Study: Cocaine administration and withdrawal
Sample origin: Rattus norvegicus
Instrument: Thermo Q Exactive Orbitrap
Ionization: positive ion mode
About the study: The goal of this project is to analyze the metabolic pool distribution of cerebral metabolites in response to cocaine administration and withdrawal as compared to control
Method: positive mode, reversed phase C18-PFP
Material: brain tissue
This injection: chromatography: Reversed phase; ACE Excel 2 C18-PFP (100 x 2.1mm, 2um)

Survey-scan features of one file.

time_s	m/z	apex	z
131	192.2	6.5e4	-
131	402.9	4.5e4	-
131	193.2	4.2e4	-
131	404.0	3.8e4	-
131	340.9	3.4e4	-
131	599.3	3.3e4	-
131	829.1	2.8e4	-
131	338.2	2.7e4	-
131	301.3	4.2e4	1
131	824.1	3.9e4	-
131	398.1	3.2e4	-
132	399.3	7.1e4	-
132	264.8	5.0e4	-
132	818.8	4.5e4	1
132	869.9	3.9e4	1
132	808.1	3.5e4	-
132	318.1	3.5e4	-
132	919.8	3.2e4	-
132	320.3	2.8e4	-
132	707.1	1.2e5	1
132	281.2	1.1e5	1
132	117.1	7.7e4	-
132	335.7	4.1e4	-
132	426.9	3.2e4	-
132	134.2	3.1e4	-
132	321.2	2.8e4	-
133	354.2	5.5e4	-
133	298.1	4.2e4	-
133	164.1	5.9e4	-
133	239.2	3.6e4	-
133	261.2	3.3e4	-
133	525.6	2.9e4	-
134	456.5	5.4e4	1
134	457.0	3.4e4	-
134	203.2	3.1e4	-
135	431.2	1.2e5	-
135	646.1	5.3e4	-
135	295.1	6.6e4	-
135	467.2	3.0e4	-
136	442.2	7.3e4	-
136	168.1	4.4e4	-
136	495.1	3.1e4	-
136	301.3	9.4e4	1
136	621.1	2.8e4	1
137	367.9	1.1e5	1
137	324.1	4.6e4	1
137	519.9	3.2e4	-
137	481.9	6.0e4	-
137	104.3	3.0e4	-
138	253.3	3.1e4	-
139	139.2	4.8e4	-
139	292.4	3.7e4	-
139	300.3	8.5e4	-
139	222.1	4.1e4	-
139	206.1	5.4e4	-
139	105.1	4.2e4	-
140	194.1	7.7e4	-
140	356.1	4.6e4	-
140	225.3	4.4e4	-
140	507.5	4.2e4	-
140	476.4	3.5e4	-
140	306.2	8.2e4	1
140	445.0	6.7e4	-
140	243.0	3.3e4	-
141	593.0	1.0e5	1
141	295.1	6.2e4	-
141	172.1	5.5e4	-
141	578.1	3.8e4	1
141	176.1	3.8e4	-
141	137.2	3.7e4	-
141	159.1	3.5e4	-
141	699.3	2.8e4	-
142	469.0	3.6e4	1
142	440.7	6.4e4	1
142	441.5	3.8e4	-
142	144.3	3.7e4	-
142	231.1	2.9e4	-
142	697.3	5.3e4	-
142	654.0	3.1e4	-
143	976.0	6.1e4	-
143	292.3	4.3e4	-
143	812.1	3.4e4	-
143	248.1	2.8e4	-
143	87.2	6.1e4	-
144	344.8	7.5e4	1
144	686.2	4.1e4	1
145	262.1	5.5e4	-
145	743.0	3.1e4	-
145	462.8	3.2e4	-
145	145.2	9.7e4	-
145	413.1	7.1e4	1
145	375.1	5.3e4	1
145	80.3	4.0e4	-
145	617.3	3.3e4	-
145	174.1	3.0e4	-
146	625.8	6.9e4	1
146	694.0	5.1e4	1
146	518.5	4.0e4	-
146	512.3	3.4e4	-
146	160.1	1.0e5	-
146	253.8	1.0e5	1
146	224.1	6.0e4	-
146	812.9	5.5e4	-
146	283.2	4.8e4	-
146	305.2	4.6e4	-
146	650.7	3.8e4	-
146	259.1	3.1e4	-
146	565.0	2.8e4	-
147	643.0	8.0e4	1
147	314.1	6.9e4	1
147	482.5	6.8e4	-
147	436.5	3.7e4	-
147	177.0	3.7e4	-
147	477.2	9.8e4	-
147	843.3	3.4e4	-
147	427.0	2.8e4	-
147	794.4	9.0e4	1
147	494.8	7.1e4	-
147	545.3	5.4e4	-
147	354.1	5.2e4	1
147	212.9	4.0e4	-
147	503.0	3.6e4	1
147	143.2	3.5e4	-
147	542.6	3.2e4	-
147	113.2	3.1e4	-
147	602.5	3.0e4	-
148	425.9	5.5e4	-
148	185.2	4.9e4	-
148	206.1	4.7e4	-
148	162.1	3.7e4	-
148	660.1	2.9e4	1
148	360.2	2.9e4	-
148	761.5	7.4e4	1
148	469.3	5.1e4	-
148	218.1	4.3e4	-
148	659.3	4.2e4	-
148	491.1	4.2e4	-
148	329.1	2.8e4	-
149	653.1	1.2e5	1
149	649.8	5.4e4	-
149	457.3	5.1e4	-
149	487.5	4.0e4	-
149	307.1	2.8e4	-
149	458.1	4.7e4	-
149	577.9	4.5e4	-
149	488.5	2.9e4	-
149	666.3	3.5e4	-
150	199.0	6.2e4	-
150	983.4	2.9e4	-
150	746.3	2.8e4	1
150	471.2	2.8e4	-
150	213.9	4.4e4	-
150	316.2	3.7e4	-
150	179.2	3.4e4	-
150	553.3	3.2e4	-
150	305.2	2.9e4	1
151	797.6	3.8e4	-
151	598.4	1.2e5	-
151	299.9	9.2e4	-
151	402.5	4.5e4	-
151	797.2	4.0e4	-
151	621.9	3.2e4	-
151	284.4	3.0e4	-
151	365.7	8.6e4	1
151	414.1	7.5e4	-
151	249.2	6.2e4	-
151	192.1	5.6e4	-
151	356.9	5.3e4	-
151	662.9	3.6e4	-
151	437.8	3.3e4	-
151	82.9	3.2e4	-
151	683.7	3.0e4	-
151	636.8	2.8e4	1
152	433.0	9.7e4	-
152	557.6	9.5e4	1
152	364.9	8.5e4	-
152	432.2	8.1e4	-
152	446.0	7.6e4	-
152	516.7	7.3e4	-
152	390.1	7.0e4	-
152	439.6	6.0e4	-
152	258.0	5.8e4	-
152	662.6	5.1e4	-
152	381.1	4.5e4	-
152	552.8	4.5e4	-
152	639.5	3.6e4	-
152	388.9	3.6e4	-
152	579.1	3.6e4	-
152	285.1	3.5e4	-
152	594.0	3.4e4	1
152	286.0	3.3e4	-
152	652.0	3.3e4	-
152	533.0	3.0e4	-
152	436.1	2.7e4	-
152	577.1	1.0e5	-
152	583.2	9.1e4	1
152	724.6	9.1e4	-
152	167.3	8.3e4	-
152	585.9	6.9e4	-
152	374.1	6.8e4	-
152	334.6	6.0e4	-
152	599.0	6.0e4	-
152	545.2	5.8e4	1
152	586.9	5.6e4	1
152	581.9	4.5e4	-
152	280.4	2.9e4	-
152	564.0	2.8e4	-
152	565.8	2.8e4	-
152	580.9	2.8e4	-
153	444.3	1.0e5	-
153	657.3	9.1e4	-
153	589.9	8.5e4	-
153	351.1	7.3e4	-
153	803.4	6.4e4	-
153	727.9	4.8e4	-
153	728.9	4.7e4	-
153	786.6	4.7e4	-
153	560.9	4.1e4	-
153	564.7	4.0e4	-
153	682.8	3.7e4	-
153	759.9	3.6e4	-
153	406.1	3.3e4	-
153	696.2	3.0e4	-
153	631.1	2.8e4	-
153	596.2	1.2e5	-
153	591.0	9.5e4	-
153	444.8	8.2e4	-
153	274.0	8.1e4	1
153	601.1	5.0e4	-
153	774.5	4.9e4	-
153	110.2	4.9e4	-
153	718.5	4.7e4	-
153	600.1	4.2e4	-
153	667.0	3.9e4	-
153	768.8	3.8e4	1
153	675.6	3.6e4	-
153	817.3	3.3e4	-
153	643.9	3.3e4	-
153	626.6	2.8e4	-
153	244.1	2.7e4	-
154	316.0	9.2e4	1
154	592.1	8.5e4	1
154	302.0	8.1e4	-
154	384.5	7.9e4	-
154	605.1	6.5e4	-
154	456.5	5.2e4	-
154	622.8	5.0e4	-
154	608.9	4.5e4	-
154	245.0	4.3e4	-
154	706.5	3.6e4	-
154	761.0	3.6e4	-
154	616.5	3.5e4	-
154	602.1	3.5e4	-
154	615.2	3.5e4	-
154	413.3	3.5e4	-
154	843.6	3.2e4	-
154	667.8	3.2e4	-
154	757.3	3.2e4	-
154	303.1	3.0e4	-
154	287.1	2.9e4	-
154	453.6	2.9e4	-
154	318.9	2.8e4	-
154	216.2	2.8e4	-
154	217.1	6.1e4	-
154	767.6	4.7e4	-
154	614.8	3.9e4	-
154	612.0	3.7e4	-
154	670.0	3.2e4	-
154	603.1	3.2e4	-
154	652.6	3.1e4	-
154	658.4	3.1e4	-
154	422.1	3.0e4	-
154	663.9	2.8e4	1
155	584.3	4.7e4	-
155	721.2	4.4e4	-
155	481.4	3.3e4	-
155	318.2	3.1e4	-
155	612.4	3.0e4	-
155	720.4	2.8e4	-
155	401.0	1.1e5	-
155	585.0	9.5e4	-
155	481.0	7.9e4	-
155	444.0	6.6e4	-
155	710.9	1.0e5	-
155	399.0	8.3e4	-
155	908.5	6.2e4	-
155	947.5	6.1e4	1
155	709.5	5.5e4	-
155	648.6	4.7e4	-
155	158.2	4.6e4	-
155	209.1	4.6e4	-
155	424.2	3.6e4	1
155	599.6	2.9e4	-
155	501.0	2.8e4	-
155	509.8	2.8e4	-
155	714.2	2.8e4	-
156	194.1	1.1e5	-
156	432.5	7.3e4	-
156	333.2	4.4e4	-
156	400.0	1.1e5	-
156	755.4	9.0e4	-
156	413.9	8.1e4	-
156	453.8	7.3e4	-
156	312.3	5.1e4	-
157	717.9	9.5e4	-
157	956.1	9.4e4	-
157	755.7	7.4e4	-
157	311.2	6.4e4	-
157	607.5	5.4e4	-
157	212.9	3.4e4	-
157	712.0	9.3e4	-
157	602.6	3.1e4	-
157	228.2	3.1e4	-
157	582.1	2.9e4	-
157	948.7	2.8e4	-
157	956.5	8.7e4	-
157	195.1	8.4e4	-
157	775.4	6.9e4	-
157	520.3	6.3e4	1
157	852.8	5.9e4	1
157	712.5	5.5e4	-
157	899.9	4.4e4	1
157	534.0	3.5e4	-
157	514.8	2.8e4	-
158	295.2	8.6e4	1
158	524.0	7.7e4	1
158	580.2	7.4e4	1
158	427.1	7.2e4	-
158	720.1	6.7e4	-
158	600.5	4.5e4	-
158	587.4	3.8e4	1
158	690.8	3.7e4	-
158	853.2	3.7e4	-
158	349.3	3.4e4	-
158	872.2	3.1e4	1
158	622.7	3.1e4	-
158	591.7	2.8e4	-
158	692.9	2.8e4	-
158	526.4	9.0e4	1
158	327.2	4.3e4	-
158	623.4	4.0e4	-
158	351.4	2.8e4	-
159	628.3	1.2e5	-
159	725.0	1.2e5	-
159	523.6	5.6e4	-
159	375.2	3.6e4	-
159	557.6	3.3e4	-
159	691.8	3.0e4	-
159	601.8	2.8e4	-
159	784.6	1.3e5	-
159	180.2	9.3e4	-
159	95.2	5.2e4	-
159	929.8	5.0e4	-
159	785.0	4.3e4	-
159	834.6	1.2e5	-
159	757.0	8.4e4	1
159	502.5	6.6e4	1
159	566.2	3.3e4	-
159	522.9	2.9e4	-
160	267.9	8.6e4	-
160	657.1	4.9e4	-
160	765.4	4.8e4	-
160	209.9	4.3e4	-
160	709.0	3.3e4	-
160	488.5	3.0e4	-
160	251.1	8.3e4	1
160	751.5	8.1e4	-
160	674.2	3.6e4	-
160	565.3	3.1e4	-
161	451.9	6.8e4	-
161	848.9	5.5e4	-
161	752.2	4.9e4	-
161	350.0	7.7e4	-
161	778.6	6.9e4	-
161	367.2	6.3e4	-
161	598.0	6.1e4	-
161	231.2	5.7e4	-
161	368.9	5.0e4	-
161	855.9	4.7e4	-
161	722.7	4.1e4	-
161	384.1	3.4e4	-
161	262.0	3.2e4	-
161	289.1	3.1e4	-
161	273.2	2.9e4	-
161	257.2	2.8e4	-
162	347.9	1.0e5	-
162	154.1	1.0e5	-
162	367.9	6.2e4	-
162	330.9	4.9e4	-
162	156.2	4.8e4	-
162	313.2	4.7e4	-
162	370.0	4.1e4	-
162	994.5	3.8e4	-
162	954.4	3.4e4	-
162	343.9	3.1e4	-
162	722.3	3.1e4	-
162	233.6	3.1e4	-
162	539.5	2.9e4	-
162	350.8	1.2e5	1
162	762.4	7.1e4	-
